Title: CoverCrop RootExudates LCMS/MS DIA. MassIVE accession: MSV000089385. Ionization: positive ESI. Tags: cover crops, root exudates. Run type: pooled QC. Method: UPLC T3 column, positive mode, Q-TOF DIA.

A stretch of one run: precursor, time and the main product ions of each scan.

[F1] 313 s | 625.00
strong (>30%): 84.960 149.023 201.047 279.095 305.100 331.209 349.127 450.243 563.378 604.404 604.904 611.327
medium (5-30%): 91.054 96.962 97.969 114.092 121.028 140.069 204.982 207.066 226.160 229.070 265.109 267.161 277.145 301.077 307.152 349.199 365.195 379.208 449.273 450.746 564.383 576.411 605.407 611.827

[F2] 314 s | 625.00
strong (>30%): 84.960 149.024 201.047 279.095 331.209 349.126 450.243 563.379 604.404 604.906 611.325
medium (5-30%): 91.054 96.961 97.969 114.092 121.028 140.069 204.980 207.066 226.160 229.140 265.107 277.145 301.076 305.100 307.151 349.198 365.196 379.206 404.205 450.746 475.183 576.409 605.406 611.828 612.328

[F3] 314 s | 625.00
strong (>30%): 84.960 149.024 201.047 279.095 331.208 404.204 450.245 563.377 604.404 604.908 611.325 611.828
medium (5-30%): 91.055 97.969 114.092 133.086 140.069 207.066 226.160 229.143 265.106 301.077 305.102 307.152 344.185 349.130 349.200 379.211 405.204 449.268 450.745 451.245 475.181 576.410 605.407 612.328

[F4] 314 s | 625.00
strong (>30%): 84.960 149.024 201.047 279.094 344.185 404.205 450.244 450.746 563.379 604.403 604.905 611.325 611.827
medium (5-30%): 91.055 96.962 97.969 98.962 114.092 130.031 133.086 140.070 207.067 226.160 265.109 277.144 301.075 307.151 331.209 345.189 349.197 449.274 451.243 564.382 576.410 605.407 612.330

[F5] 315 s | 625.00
strong (>30%): 84.960 149.024 201.047 279.094 404.205 450.244 450.746 563.380 604.405 604.907 611.325
medium (5-30%): 91.055 97.969 114.091 130.029 133.087 140.070 148.041 207.066 265.107 277.146 301.077 307.154 331.211 344.184 345.187 349.198 405.204 421.112 447.237 449.270 451.244 503.160 564.383 605.410 611.826

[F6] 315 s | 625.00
strong (>30%): 84.960 149.024 201.047 279.094 331.210 344.185 404.205 450.244 450.746 563.380 604.405 604.906 611.324
medium (5-30%): 91.054 97.970 114.092 130.030 133.087 140.069 148.040 207.067 265.106 277.145 301.078 307.152 345.189 349.199 365.194 405.205 421.109 449.271 451.244 503.159 564.383 605.406 611.827

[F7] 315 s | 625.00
strong (>30%): 84.960 148.041 149.024 201.047 279.094 331.209 344.184 404.205 450.244 450.745 563.378 604.405 604.907 611.327
medium (5-30%): 91.055 97.969 105.071 114.092 130.029 133.087 140.068 207.067 265.108 277.147 296.202 301.077 307.153 345.186 349.199 405.206 421.113 449.271 451.245 503.160 605.409 611.823

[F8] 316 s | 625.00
strong (>30%): 84.960 149.023 201.047 279.095 296.202 331.209 344.184 404.205 450.245 604.405 604.905
medium (5-30%): 91.055 96.962 97.969 114.093 130.030 140.070 148.040 207.066 265.109 301.078 307.152 308.222 345.186 349.199 405.206 409.286 421.112 449.272 450.747 457.234 503.159 563.379 605.407 611.324 611.825

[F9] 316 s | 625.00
strong (>30%): 84.960 149.024 201.048 279.095 296.202 331.209 344.183 404.205 604.406
medium (5-30%): 91.055 97.969 114.092 130.030 140.069 148.040 182.144 207.066 226.159 265.108 290.213 297.204 301.076 308.223 345.188 349.198 405.207 409.286 421.112 449.273 450.244 479.155 503.158 604.906 605.404 611.323 611.829

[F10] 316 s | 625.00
strong (>30%): 84.960 149.023 201.047 279.095 296.202 308.223 331.210 344.184 404.205 409.285 604.404
medium (5-30%): 91.054 97.969 114.091 140.069 148.039 182.144 207.066 229.049 265.108 290.213 297.205 301.076 345.187 349.199 383.184 405.206 410.291 412.285 421.111 449.274 479.154 503.159 604.906 605.408 611.325

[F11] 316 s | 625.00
strong (>30%): 84.960 149.024 201.047 207.066 279.094 296.202 308.223 331.210 344.184 404.206 409.286 604.406
medium (5-30%): 91.055 97.969 114.092 140.069 182.143 229.048 265.109 290.213 297.206 301.075 332.213 345.189 349.198 367.209 383.183 405.210 410.290 412.284 421.112 449.275 479.153 604.906 605.407 611.326

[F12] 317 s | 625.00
strong (>30%): 84.960 149.024 182.144 201.047 207.066 279.094 290.212 296.202 308.222 331.210 404.206 409.285 604.405
medium (5-30%): 91.055 97.969 114.092 140.069 229.048 265.108 297.206 301.077 332.214 344.185 345.185 347.179 349.198 351.218 367.210 383.185 410.289 412.286 421.111 449.269 479.154 604.905 611.324

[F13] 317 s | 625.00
strong (>30%): 84.960 149.024 201.047 207.067 279.094 296.202 308.223 331.211 409.286 604.405
medium (5-30%): 91.055 97.970 98.963 114.092 140.069 182.144 229.048 263.128 265.107 290.212 301.077 332.213 344.185 349.198 365.194 367.209 383.184 404.205 410.289 412.286 421.113 449.273 479.154 604.906 611.326 619.315

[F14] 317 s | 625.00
strong (>30%): 84.960 201.048 279.094 331.210
medium (5-30%): 91.054 96.961 97.969 98.962 114.092 140.069 149.024 182.143 207.066 229.048 263.127 265.107 290.211 296.202 301.076 307.154 308.223 332.214 347.183 349.199 351.217 367.208 404.205 409.285 412.285 421.111 449.273 479.155 604.403 604.906 611.325 619.313

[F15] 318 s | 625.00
strong (>30%): 84.960 201.047 279.094 331.210
medium (5-30%): 91.056 96.962 97.970 98.963 114.092 140.069 149.023 182.144 207.066 226.159 229.048 238.159 263.127 265.108 290.212 301.078 308.223 332.213 349.200 363.141 365.194 367.209 409.285 412.285 418.304 421.112 449.273 479.155 587.291 604.404 604.906 619.315

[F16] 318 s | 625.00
strong (>30%): 84.960 279.094 331.210
medium (5-30%): 91.054 97.969 98.962 105.070 114.091 119.087 140.069 149.024 201.047 207.066 226.161 229.048 238.160 263.127 265.108 301.076 321.168 332.214 340.228 345.188 347.181 349.197 351.216 363.144 367.210 412.287 418.303 421.112 449.272 479.154 563.378 604.402 604.906

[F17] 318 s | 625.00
strong (>30%): 84.960 331.210
medium (5-30%): 91.054 96.962 97.970 98.962 105.070 112.113 114.092 140.069 149.024 201.047 207.066 226.159 229.047 238.160 263.126 265.108 279.094 301.076 307.154 332.213 340.227 345.191 349.196 363.142 367.210 418.305 419.308 421.111 449.273 479.153 501.133 563.378 604.404 604.907

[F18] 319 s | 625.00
strong (>30%): 84.960 279.095 331.210 418.305
medium (5-30%): 91.055 97.969 98.963 100.076 105.071 114.092 140.069 149.024 201.047 207.066 226.161 229.049 238.159 263.127 265.109 277.142 301.075 307.153 332.214 340.229 349.200 363.143 365.195 367.208 419.308 421.112 449.272 479.153 501.137 563.379 564.382 604.405

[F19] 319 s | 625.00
strong (>30%): 84.960 279.095 331.210 418.305
medium (5-30%): 91.055 96.962 97.969 98.963 114.092 133.088 140.069 149.025 201.047 207.066 226.159 238.159 263.126 265.109 301.077 332.214 340.228 345.188 347.181 349.198 363.143 365.195 367.208 396.324 419.308 421.112 449.274 472.258 479.153 548.355 563.379 564.383

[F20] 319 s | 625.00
strong (>30%): 84.960 201.047 279.095 331.210 418.305
medium (5-30%): 91.054 97.970 98.962 100.077 105.071 112.112 114.092 140.069 149.025 207.066 226.160 229.143 238.160 263.127 265.107 301.076 311.202 329.194 332.214 340.229 349.197 363.142 367.211 449.272 462.320 472.257 479.154 501.138 548.356 563.379 564.384

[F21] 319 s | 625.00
strong (>30%): 84.960 279.095 331.210 563.379
medium (5-30%): 91.055 96.962 97.969 98.962 114.091 140.069 149.024 201.047 207.065 226.160 238.159 263.126 265.108 301.076 311.204 321.169 329.194 332.214 340.228 347.184 349.198 363.142 367.210 418.304 449.273 462.317 472.257 472.760 479.153 501.136 548.352 564.384

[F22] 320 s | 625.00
strong (>30%): 84.960 201.048 279.094 331.210 472.258 563.379
medium (5-30%): 91.055 96.961 97.969 98.963 100.076 105.070 114.092 133.087 140.068 149.023 207.066 226.160 238.160 263.126 265.109 280.099 301.075 311.200 329.193 332.214 349.199 363.144 367.210 418.305 449.273 469.245 472.760 479.152 548.353 564.383

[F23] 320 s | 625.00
strong (>30%): 84.960 201.047 279.095 331.209 472.256 563.378
medium (5-30%): 91.055 97.969 98.962 100.076 112.113 114.092 140.069 149.024 207.065 226.159 238.159 263.127 265.106 301.077 321.169 329.193 332.213 349.198 363.143 367.209 418.304 449.270 462.319 472.758 473.259 479.153 481.281 548.354 548.853 564.380

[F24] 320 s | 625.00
strong (>30%): 84.960 201.047 279.094 331.210 472.257 472.759 563.379
medium (5-30%): 91.055 96.962 97.969 98.962 100.076 105.070 114.092 133.087 140.069 207.066 226.160 263.127 265.107 277.143 301.077 321.169 329.194 332.214 349.200 363.144 367.208 449.272 469.244 473.260 479.153 481.278 548.352 548.856 564.381

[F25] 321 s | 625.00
strong (>30%): 84.960 201.047 279.094 331.210 472.257 472.759
medium (5-30%): 91.054 96.962 97.969 98.962 100.077 105.071 114.091 133.087 140.069 149.025 207.065 226.159 229.142 263.127 265.109 301.079 329.194 332.215 349.198 367.210 449.273 462.318 469.246 473.256 479.154 479.246 480.245 481.284 548.354 563.380

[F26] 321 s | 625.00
strong (>30%): 84.960 201.047 279.095 331.209 472.257 472.760
medium (5-30%): 91.055 96.962 97.969 98.962 100.077 112.113 114.092 133.086 140.069 149.023 226.160 263.126 265.109 296.203 301.077 321.167 329.194 332.213 349.199 363.143 367.212 449.271 469.246 473.260 479.154 479.247 481.286 548.357 548.856 563.378

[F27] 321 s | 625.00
strong (>30%): 84.960 201.047 279.095 331.209 472.256
medium (5-30%): 91.054 96.962 97.969 98.962 100.076 105.071 112.111 114.092 133.087 140.069 149.024 207.065 238.161 263.127 265.109 277.144 280.099 296.203 301.076 321.169 329.194 349.197 363.143 367.210 449.272 472.758 479.155 479.246 548.354 548.856 563.377

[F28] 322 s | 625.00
strong (>30%): 84.960 201.047 279.095 331.210 472.257
medium (5-30%): 91.054 96.962 97.970 98.963 114.091 115.055 140.069 149.025 207.068 229.142 238.159 263.128 265.107 296.202 301.076 321.168 329.194 332.213 338.212 349.200 354.204 363.143 365.197 449.274 472.759 479.155 479.246 548.353 548.855 563.381 576.410

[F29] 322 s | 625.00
strong (>30%): 84.960 97.970 201.047 279.095 331.210
medium (5-30%): 91.055 96.962 98.962 114.092 115.054 117.058 133.088 140.068 149.023 207.067 226.158 238.160 263.126 296.202 301.077 321.169 329.193 338.214 349.199 354.206 363.144 365.196 367.209 443.156 449.274 472.258 479.152 548.356 548.859 563.380 576.413

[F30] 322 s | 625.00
strong (>30%): 84.960 97.970 201.047 279.094 331.210
medium (5-30%): 91.054 96.962 98.963 100.076 112.112 114.093 115.055 140.068 149.023 207.065 226.159 229.142 238.159 263.127 265.107 277.145 296.200 301.076 321.168 338.213 349.198 354.204 365.193 387.200 449.272 479.154 548.356 548.858 563.379 576.411 587.290

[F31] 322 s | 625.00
strong (>30%): 84.960
medium (5-30%): 55.935 56.964 58.065 60.987 67.056 69.994 77.039 79.055 81.070 91.055 93.070 96.962 97.970 98.963 100.076 114.092 117.058 201.047 207.068 226.160 238.159 257.166 279.094 301.076 321.167 331.212 349.200 354.206 563.381 576.414
weak (<5%): 72.938 95.086 116.978 265.109 293.171

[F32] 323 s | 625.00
strong (>30%): 84.960 201.047 279.094
medium (5-30%): 91.055 96.963 97.969 98.963 100.076 104.050 105.070 114.092 115.054 116.049 117.058 140.069 149.024 160.064 175.088 207.066 226.160 229.144 238.159 257.164 265.106 280.097 301.076 321.168 331.209 349.198 354.210 365.195 387.200 479.155 548.357 563.379 576.411

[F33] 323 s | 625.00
strong (>30%): 84.960 117.058 201.047 257.166 279.094
medium (5-30%): 91.055 96.962 97.969 98.963 104.050 112.113 114.092 115.054 116.050 123.082 133.052 140.069 160.064 175.087 207.066 226.160 238.159 263.126 265.107 280.097 293.173 301.076 321.168 331.209 349.199 354.197 365.196 387.203 486.359 563.381 576.409

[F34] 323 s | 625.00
strong (>30%): 84.960 97.969 117.058 160.063 175.087 201.047 257.166 279.095
medium (5-30%): 91.055 96.962 98.962 104.051 105.069 112.113 114.092 116.051 133.053 140.068 149.025 159.030 207.065 226.161 229.142 265.108 280.098 293.173 301.077 321.167 331.210 349.199 365.193 367.207 387.199 479.156 486.358 576.411

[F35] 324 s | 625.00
strong (>30%): 84.960 117.058 160.064 175.087 201.047 257.166 279.095
medium (5-30%): 91.055 96.962 97.969 98.961 100.076 104.050 105.070 112.114 114.092 115.055 116.050 133.054 140.067 207.064 226.159 258.168 263.126 265.108 265.143 280.096 301.075 321.169 349.198 365.195 367.209 387.200 479.154 486.358 576.409

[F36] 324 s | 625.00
strong (>30%): 84.960 160.064 175.087 201.047 257.166 279.094
medium (5-30%): 91.055 96.962 97.969 98.963 100.076 104.050 105.070 112.112 114.092 115.055 116.049 117.058 119.086 133.052 140.069 148.077 207.067 226.158 258.169 265.107 277.140 280.098 301.077 321.167 349.196 363.177 365.194 373.201 387.206 576.410

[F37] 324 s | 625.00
strong (>30%): 84.960 160.063 175.087 201.048 257.165 279.095
medium (5-30%): 91.054 96.962 97.969 98.961 100.077 104.050 105.070 112.113 114.091 116.050 117.057 119.086 133.052 140.069 148.076 149.025 161.064 226.158 229.141 242.142 258.169 265.107 277.142 301.077 321.168 349.201 363.142 367.209 494.267 576.408

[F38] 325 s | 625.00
strong (>30%): 84.960 160.063 175.087 257.166
medium (5-30%): 91.055 96.961 97.969 98.962 100.077 105.070 112.112 114.092 117.057 133.053 140.069 149.023 161.066 201.047 207.065 229.142 242.141 258.169 265.107 277.142 279.095 280.098 301.078 321.168 349.200 363.143 365.194 367.209 493.298 494.270 518.861 604.898

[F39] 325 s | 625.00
strong (>30%): 84.960 160.064 175.087 257.165
medium (5-30%): 91.054 96.962 97.969 98.963 100.076 112.113 114.092 140.068 148.078 149.024 161.066 176.092 201.048 207.067 226.159 242.142 258.169 265.108 279.094 280.098 301.077 321.168 349.198 363.144 367.209 375.233 493.301 494.271 494.770 518.858 604.896
weak (<5%): 576.411

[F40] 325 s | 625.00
strong (>30%): 84.960 160.064 175.087 201.048 257.166 279.094 494.271
medium (5-30%): 91.055 96.962 97.969 98.962 105.070 112.112 114.092 115.056 140.070 149.024 161.065 207.068 221.120 238.159 242.141 258.169 265.108 301.075 321.168 349.199 363.142 365.193 367.210 375.234 493.299 494.772 495.272 519.359 604.897
